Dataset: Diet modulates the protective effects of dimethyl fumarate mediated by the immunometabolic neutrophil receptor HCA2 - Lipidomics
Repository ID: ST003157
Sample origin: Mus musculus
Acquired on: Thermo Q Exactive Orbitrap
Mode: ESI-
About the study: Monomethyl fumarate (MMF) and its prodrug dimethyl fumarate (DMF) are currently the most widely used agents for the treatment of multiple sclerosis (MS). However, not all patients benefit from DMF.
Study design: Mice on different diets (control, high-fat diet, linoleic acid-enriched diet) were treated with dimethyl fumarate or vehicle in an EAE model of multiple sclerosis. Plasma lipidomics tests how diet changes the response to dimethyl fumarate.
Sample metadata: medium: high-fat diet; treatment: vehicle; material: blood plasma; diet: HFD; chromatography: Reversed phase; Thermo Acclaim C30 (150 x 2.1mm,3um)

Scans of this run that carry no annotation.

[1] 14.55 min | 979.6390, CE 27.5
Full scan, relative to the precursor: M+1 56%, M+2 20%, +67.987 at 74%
strong (>30%): 112.9871 91.9737
medium (5-30%): 783.6183 941.4666 460.2789 190.8242 247.9047 239.8874

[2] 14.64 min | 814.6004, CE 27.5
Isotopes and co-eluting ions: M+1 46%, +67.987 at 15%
strong (>30%): 279.2333
medium (5-30%): 91.9762 606.5853 89.0251 119.0365 664.8727
weak (<5%): 339.9256 101.0255 208.8727 71.0139 226.2578 357.7773 172.1365 426.4088 207.0447 145.9150 89.0387 140.8266

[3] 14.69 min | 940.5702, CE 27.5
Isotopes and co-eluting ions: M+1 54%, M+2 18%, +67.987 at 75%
strong (>30%): 327.2325 91.9779 303.2322 91.9717 804.5850 283.2440
medium (5-30%): 788.0540 285.8493 94.0523

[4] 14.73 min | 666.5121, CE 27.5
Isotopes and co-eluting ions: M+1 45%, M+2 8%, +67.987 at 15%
strong (>30%): 241.2181 152.9972 288.2937
medium (5-30%): 91.9726 91.9789 377.2108 78.9598 161.9486 93.8907

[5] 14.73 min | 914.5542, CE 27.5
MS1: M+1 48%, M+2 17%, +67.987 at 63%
strong (>30%): 303.2328
medium (5-30%): 778.5727 492.3446 91.9731 91.9785 142.0661 170.9327 292.3427 521.3483 657.6000 552.9001 221.1607 134.1061

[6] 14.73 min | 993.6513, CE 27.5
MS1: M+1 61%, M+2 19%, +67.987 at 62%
strong (>30%): 112.9872
medium (5-30%): 797.6528 91.9767

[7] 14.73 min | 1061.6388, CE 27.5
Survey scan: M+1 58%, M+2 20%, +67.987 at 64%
strong (>30%): 112.9872
medium (5-30%): 180.9742 91.9722 91.9786

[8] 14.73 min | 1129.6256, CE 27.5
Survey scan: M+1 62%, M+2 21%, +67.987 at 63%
strong (>30%): 112.9871
medium (5-30%): 91.9745 180.9742 248.9612
weak (<5%): 471.2028 389.2566 530.4160 156.8590

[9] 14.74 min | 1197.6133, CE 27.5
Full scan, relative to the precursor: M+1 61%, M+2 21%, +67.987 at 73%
strong (>30%): 112.9871 91.9729
medium (5-30%): 248.9595 91.9790 180.9740 567.7214

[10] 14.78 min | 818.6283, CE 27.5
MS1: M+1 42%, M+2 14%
strong (>30%): 281.2490 91.9738
medium (5-30%): 758.6105 427.7231 305.8532 367.8297 182.8752 348.1536

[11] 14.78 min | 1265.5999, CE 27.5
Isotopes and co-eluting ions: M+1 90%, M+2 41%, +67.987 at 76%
strong (>30%): 91.9760
medium (5-30%): 112.9869 464.3214 94.0136

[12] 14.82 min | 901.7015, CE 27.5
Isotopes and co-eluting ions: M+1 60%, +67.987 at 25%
strong (>30%): 89.0251 797.6549 91.9752
medium (5-30%): 168.0444 78.9595 368.0332 780.9868 295.8496 145.0236 384.1797

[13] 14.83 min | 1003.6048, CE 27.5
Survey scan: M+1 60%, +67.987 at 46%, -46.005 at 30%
strong (>30%): 91.9767 146.9399 102.9499 797.6022
medium (5-30%): 897.5967 473.5658 465.7109 70.0642 95.9349

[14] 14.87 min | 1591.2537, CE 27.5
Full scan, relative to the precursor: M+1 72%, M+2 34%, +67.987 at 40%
strong (>30%): 303.2341 1417.3160 819.4208 583.1111 834.1924 731.6761 392.3181
medium (5-30%): 283.7108 232.5774 131.2159 162.4972 131.9872

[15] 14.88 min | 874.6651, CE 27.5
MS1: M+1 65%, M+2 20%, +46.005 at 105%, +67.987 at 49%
strong (>30%): 61.9883
medium (5-30%): 91.9759 797.6595 303.2342 168.0446 208.1572 592.3009 407.1272
weak (<5%): 107.9951 90.9571 63.9966

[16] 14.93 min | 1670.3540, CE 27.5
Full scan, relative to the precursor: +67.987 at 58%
strong (>30%): 797.6553 798.6580
medium (5-30%): 168.0444
weak (<5%): 1457.7955

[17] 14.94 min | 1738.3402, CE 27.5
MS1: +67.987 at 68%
strong (>30%): 797.6536 798.6610
medium (5-30%): 1512.0459 1466.7595 459.0130 671.0751 732.1814 346.1466 356.1210 396.6882 616.7695 376.1566 292.8790 257.3091 276.4825 174.6687 195.6581 151.6253

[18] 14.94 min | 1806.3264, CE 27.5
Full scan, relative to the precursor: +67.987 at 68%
strong (>30%): 797.6492 798.6588
medium (5-30%): 1187.4604 875.0560 327.0052 591.7812 458.7182 182.0760

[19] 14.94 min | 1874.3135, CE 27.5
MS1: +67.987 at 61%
strong (>30%): 797.6611 658.0766 322.5857
medium (5-30%): 224.7142 419.3480 305.5910 163.8349 185.3295 226.5928 180.9742 180.2220 146.4958 163.6626

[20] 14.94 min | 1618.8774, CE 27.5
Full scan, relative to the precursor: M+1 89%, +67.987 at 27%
strong (>30%): 1482.9034 306.0833 1175.8264 328.0668
medium (5-30%): 415.3088 463.0684 369.0356 191.1158 216.2313 190.6325 145.9828 125.3950

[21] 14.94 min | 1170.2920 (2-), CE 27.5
strong (>30%): 797.6567 2218.9043 1622.7334 737.3444 529.0522 189.4832 340.8279 302.4237 208.0913

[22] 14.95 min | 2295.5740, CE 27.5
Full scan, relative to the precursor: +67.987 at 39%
strong (>30%): 1482.9308 1483.9086 306.0825
medium (5-30%): 2273.7615 1240.4679 740.0681 549.1729 164.7753 284.3559 463.0247 261.0962 188.0225 180.3960 251.5024 231.9596 216.7604

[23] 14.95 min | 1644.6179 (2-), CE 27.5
strong (>30%): 797.6599 1482.9020 1483.9200 771.6392 772.6417 2520.3242 798.6641
medium (5-30%): 892.0146 1122.4424 400.4414 311.3884 381.2684 227.6870

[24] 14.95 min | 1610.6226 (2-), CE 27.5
strong (>30%): 1482.9066 1483.8931 2443.1714 506.9856 2605.9453 1568.8131 797.6432 630.4955 610.1240 334.2689 423.4104 434.5055 582.0447 529.3400 320.3419 293.8993
medium (5-30%): 308.0119

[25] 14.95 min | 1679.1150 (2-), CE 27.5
strong (>30%): 1482.9146 1483.9044 3019.0789 1351.4440 860.0098 797.6540 1290.6764 866.0474 269.1689 379.2368 276.9273

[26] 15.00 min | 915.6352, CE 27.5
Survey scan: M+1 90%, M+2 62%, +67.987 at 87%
strong (>30%): 91.9747 102.9580
medium (5-30%): 715.2639 370.3447 555.7753 205.2595

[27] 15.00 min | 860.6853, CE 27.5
strong (>30%): 309.2801 800.6631 283.2642
medium (5-30%): 168.0443 91.9748 78.9594 798.6722
weak (<5%): 169.0475 255.2329 508.3450 799.6725

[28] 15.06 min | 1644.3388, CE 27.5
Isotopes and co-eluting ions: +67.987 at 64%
strong (>30%): 771.6407 797.6579
medium (5-30%): 168.0442 1237.0767 812.5294 557.8912 678.5724 499.7032 282.1675 416.4550 279.6097 382.0169 278.1286 228.4187 146.6814 151.5123 128.0576

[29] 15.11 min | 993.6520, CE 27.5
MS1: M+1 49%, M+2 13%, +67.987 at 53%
strong (>30%): 112.9871
medium (5-30%): 797.6567 91.9732 91.9785 293.2327 702.2397

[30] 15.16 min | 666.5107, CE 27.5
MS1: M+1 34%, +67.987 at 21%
strong (>30%): 241.2176 288.2928 152.9976
medium (5-30%): 377.2098 91.9780 78.9597 131.9320 373.1331 402.3557

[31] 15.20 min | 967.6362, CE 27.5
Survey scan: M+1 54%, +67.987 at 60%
strong (>30%): 112.9871
medium (5-30%): 771.6382 91.9723 180.9753 91.9788

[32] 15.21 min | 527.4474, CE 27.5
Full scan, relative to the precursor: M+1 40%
strong (>30%): 527.4471
weak (<5%): 91.9769 447.0920 285.1613 244.2987 392.3909 422.3355

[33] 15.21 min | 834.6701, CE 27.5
strong (>30%): 283.2644
medium (5-30%): 774.6465 168.0443 91.9765
weak (<5%): 508.3408

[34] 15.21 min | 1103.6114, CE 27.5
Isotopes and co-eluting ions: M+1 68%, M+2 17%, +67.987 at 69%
strong (>30%): 112.9872 236.1063 221.1558 91.9763
medium (5-30%): 180.9746 293.1764 248.9616 237.1090 871.5281 220.1473 693.2236 143.9883 86.1184

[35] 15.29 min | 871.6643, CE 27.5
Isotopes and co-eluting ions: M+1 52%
strong (>30%): 61.9883
medium (5-30%): 91.9734
weak (<5%): 488.1355 91.9788 859.8354 394.2996 388.4624

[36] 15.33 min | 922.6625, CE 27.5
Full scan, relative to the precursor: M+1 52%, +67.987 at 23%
strong (>30%): 112.9872
medium (5-30%): 91.9725 91.9785 373.9907 495.9648 80.0377

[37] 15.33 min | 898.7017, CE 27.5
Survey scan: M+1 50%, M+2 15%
strong (>30%): 89.0250 91.9753
medium (5-30%): 111.0161 212.8293

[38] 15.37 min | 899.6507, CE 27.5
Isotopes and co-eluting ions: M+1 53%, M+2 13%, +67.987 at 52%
strong (>30%): 112.9871
medium (5-30%): 91.9738 771.6451 89.0251 892.0352 644.9623
weak (<5%): 218.1698 231.0820

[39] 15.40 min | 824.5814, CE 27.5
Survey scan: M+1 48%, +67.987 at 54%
strong (>30%): 279.2330
medium (5-30%): 756.5887 91.9780 494.3596 91.9721
weak (<5%): 476.3526 684.7535

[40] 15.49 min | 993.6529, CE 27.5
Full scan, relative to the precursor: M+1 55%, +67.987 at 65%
strong (>30%): 112.9871
medium (5-30%): 91.9748 797.6502
weak (<5%): 131.0374 312.7363

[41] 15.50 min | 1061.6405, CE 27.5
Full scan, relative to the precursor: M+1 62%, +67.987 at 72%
strong (>30%): 112.9871 91.9754
medium (5-30%): 180.9740 365.3252 670.6282 627.2474 390.6731 447.0165 170.9213
weak (<5%): 99.8711

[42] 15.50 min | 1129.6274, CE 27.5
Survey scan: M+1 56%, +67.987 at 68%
strong (>30%): 112.9871
medium (5-30%): 180.9739 248.9603 91.9782 91.9724 1119.0193 445.9075 244.1042

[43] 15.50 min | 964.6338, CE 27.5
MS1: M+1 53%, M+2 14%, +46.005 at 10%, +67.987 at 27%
strong (>30%): 91.9737 112.9872 600.7717 623.8777
medium (5-30%): 731.6588 70.9759

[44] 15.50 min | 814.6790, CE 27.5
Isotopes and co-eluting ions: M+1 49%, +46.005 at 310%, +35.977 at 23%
strong (>30%): 89.0251 91.9769 119.0367 408.3848 71.0140 101.0255 59.0135 281.2487 113.0261 652.6271 643.7257 212.0198
medium (5-30%): 491.9334

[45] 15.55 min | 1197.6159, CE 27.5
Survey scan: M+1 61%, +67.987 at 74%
strong (>30%): 112.9872 91.9742
medium (5-30%): 180.9743 248.9612

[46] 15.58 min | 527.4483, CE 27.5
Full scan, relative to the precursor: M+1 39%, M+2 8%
strong (>30%): 527.4474
weak (<5%): 257.1562

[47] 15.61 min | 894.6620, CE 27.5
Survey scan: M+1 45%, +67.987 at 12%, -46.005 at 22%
strong (>30%): 91.9755 329.2486 522.3947
medium (5-30%): 779.7418 331.2621 285.2587 201.2132 318.9310 469.7976

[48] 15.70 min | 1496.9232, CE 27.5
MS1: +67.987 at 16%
strong (>30%): 306.0832 1496.9128 759.6212 1124.0220 453.3041 509.9116 712.2826 765.0000
medium (5-30%): 312.9609

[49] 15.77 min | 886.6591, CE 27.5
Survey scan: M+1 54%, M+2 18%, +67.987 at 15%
strong (>30%): 279.2332 339.3269
medium (5-30%): 91.9767 459.7625 256.7396

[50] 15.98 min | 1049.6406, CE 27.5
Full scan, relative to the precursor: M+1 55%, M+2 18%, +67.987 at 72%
strong (>30%): 112.9871
medium (5-30%): 180.9738 91.9727 785.6576
weak (<5%): 91.9789 316.3953

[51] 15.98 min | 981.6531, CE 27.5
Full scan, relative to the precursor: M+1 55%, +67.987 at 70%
strong (>30%): 112.9872
medium (5-30%): 785.6545 91.9758
weak (<5%): 168.0447

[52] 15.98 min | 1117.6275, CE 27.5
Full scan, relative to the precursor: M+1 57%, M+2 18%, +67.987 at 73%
strong (>30%): 112.9873
medium (5-30%): 91.9744 180.9741 248.9610
weak (<5%): 787.6765 84.0081

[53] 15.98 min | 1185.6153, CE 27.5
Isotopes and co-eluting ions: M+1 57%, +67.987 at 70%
strong (>30%): 112.9872
medium (5-30%): 180.9739 248.9608 91.9777 91.9715 524.7096 121.9816 215.8453

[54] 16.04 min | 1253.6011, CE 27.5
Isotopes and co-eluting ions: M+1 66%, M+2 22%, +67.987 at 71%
strong (>30%): 112.9871 248.9600
medium (5-30%): 91.9750 180.9743 654.5967 669.6277 338.1556 233.1408 259.1078 185.1582 282.6941

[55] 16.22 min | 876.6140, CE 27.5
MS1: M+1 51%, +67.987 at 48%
strong (>30%): 331.2652
medium (5-30%): 91.9744 808.6298 494.3647 515.9794 119.0365 495.1560 204.0722 156.8612

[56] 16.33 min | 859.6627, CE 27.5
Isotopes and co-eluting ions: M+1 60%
strong (>30%): 61.9883 799.6722
medium (5-30%): 168.0440 91.9775 91.9717 275.9604 136.9396

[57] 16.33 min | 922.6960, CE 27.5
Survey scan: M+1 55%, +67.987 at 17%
strong (>30%): 303.2335 91.9777
medium (5-30%): 91.9715 517.8258 340.8481 162.0967 110.9009

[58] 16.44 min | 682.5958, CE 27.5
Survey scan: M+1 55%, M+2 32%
strong (>30%): 91.9759
medium (5-30%): 374.6222 278.5412 369.5220 86.9656 137.3297 57.9805 55.5566 53.3176

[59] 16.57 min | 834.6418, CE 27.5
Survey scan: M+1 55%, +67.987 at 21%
strong (>30%): 303.2333 357.2801
medium (5-30%): 91.9723 91.9783 283.2635 494.3608 484.4251

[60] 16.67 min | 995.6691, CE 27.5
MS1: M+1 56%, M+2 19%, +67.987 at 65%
strong (>30%): 112.9871
medium (5-30%): 799.6697
weak (<5%): 91.9723 180.9751
